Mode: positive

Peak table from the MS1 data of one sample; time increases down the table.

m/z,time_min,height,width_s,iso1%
142.990,11.96,8.2e0,6,-
141.965,11.98,4.5e1,6,-
128.954,11.98,2.0e1,11,-
111.983,11.98,1.6e1,3,-
110.522,11.98,6.1e0,4,-
101.513,11.99,7.1e0,3,-
139.989,12.00,4.3e1,9,-
184.982,12.01,3.0e1,9,-
434.214,12.01,1.1e1,3,-
256.914,12.01,7.4e0,3,-
186.963,12.02,3.4e1,5,-
145.955,12.02,1.6e1,7,-
165.982,12.03,1.2e1,4,-
141.962,12.04,4.3e1,5,-
140.994,12.05,1.9e1,5,-
117.966,12.05,1.3e1,3,-
140.954,12.06,9.8e0,4,-
335.257,12.07,5.6e1,4,-
357.246,12.07,4.8e1,5,-
112.519,12.07,1.7e1,5,-
410.334,12.07,1.4e1,6,-
340.329,12.07,1.0e1,5,-
169.980,12.07,6.1e0,9,-
111.523,12.08,3.2e1,37,-
159.960,12.08,8.1e0,3,-
117.962,12.09,1.1e1,3,-
101.516,12.10,7.3e0,4,-
112.522,12.11,1.9e1,12,-
114.017,12.11,7.1e0,3,-
178.997,12.12,6.8e0,6,-
143.960,12.13,3.2e1,10,-
144.988,12.13,8.8e0,5,-
145.952,12.13,1.5e1,5,-
139.991,12.14,4.5e1,11,-
113.968,12.14,3.4e1,7,-
130.009,12.14,1.4e1,4,-
141.960,12.17,3.8e1,6,-
161.098,12.17,1.5e1,6,-
125.968,12.17,1.4e1,3,-
165.985,12.17,1.3e1,4,-
184.984,12.19,3.3e1,13,-
243.881,12.19,1.3e1,10,-
112.518,12.20,1.5e1,5,-
101.016,12.20,6.1e0,6,-
143.962,12.22,3.6e1,11,-
101.075,12.22,1.2e1,3,-
433.223,12.24,1.1e1,5,-
113.965,12.24,4.3e1,4,-
100.512,12.24,4.2e1,31,-
524.315,12.25,2.1e1,3,-
100.015,12.25,1.3e1,17,-
126.964,12.25,6.1e0,4,-
182.966,12.26,2.5e1,4,-
140.994,12.28,2.2e1,4,-
415.194,12.29,8.0e0,5,-
110.022,12.30,3.3e1,68,-
159.962,12.30,8.1e0,4,-
184.981,12.32,3.7e1,5,-
145.955,12.32,1.5e1,5,-
101.513,12.32,7.1e0,5,-
186.965,12.33,3.2e1,4,-
101.076,12.33,1.5e1,7,-
130.969,12.33,1.2e1,7,-
165.981,12.34,1.3e1,7,-
128.958,12.35,1.8e1,4,-
108.965,12.35,6.1e0,4,-
111.522,12.35,3.9e1,19,-
158.003,12.35,2.1e1,13,-
102.014,12.35,6.9e0,5,-
124.964,12.35,6.1e0,3,-
138.972,12.38,1.0e1,4,-
115.968,12.39,3.3e1,13,-
153.961,12.40,1.3e1,5,-
335.247,12.42,3.9e1,6,-
141.956,12.42,2.5e1,3,-
165.985,12.42,1.4e1,6,-
130.015,12.42,1.2e1,7,-
335.240,12.43,3.5e1,4,-
145.953,12.43,1.5e1,5,-
111.982,12.44,1.2e1,7,-
113.966,12.45,3.1e1,8,-
158.001,12.45,2.5e1,5,-
110.526,12.45,6.1e0,9,-
130.963,12.46,8.1e0,3,-
144.983,12.46,7.0e0,3,-
125.963,12.46,6.4e0,4,-
100.017,12.46,1.4e1,13,-
126.969,12.47,6.1e0,3,-
143.964,12.48,3.4e1,4,-
241.876,12.48,1.5e1,5,-
243.881,12.49,1.8e1,7,-
137.962,12.49,8.6e0,4,-
184.985,12.50,4.4e1,11,-
140.994,12.50,2.7e1,7,-
182.963,12.51,2.5e1,4,-
130.008,12.51,1.2e1,4,-
114.014,12.52,7.3e0,10,-
140.960,12.52,1.2e1,4,-
140.997,12.53,2.6e1,5,-
165.987,12.54,1.6e1,5,-
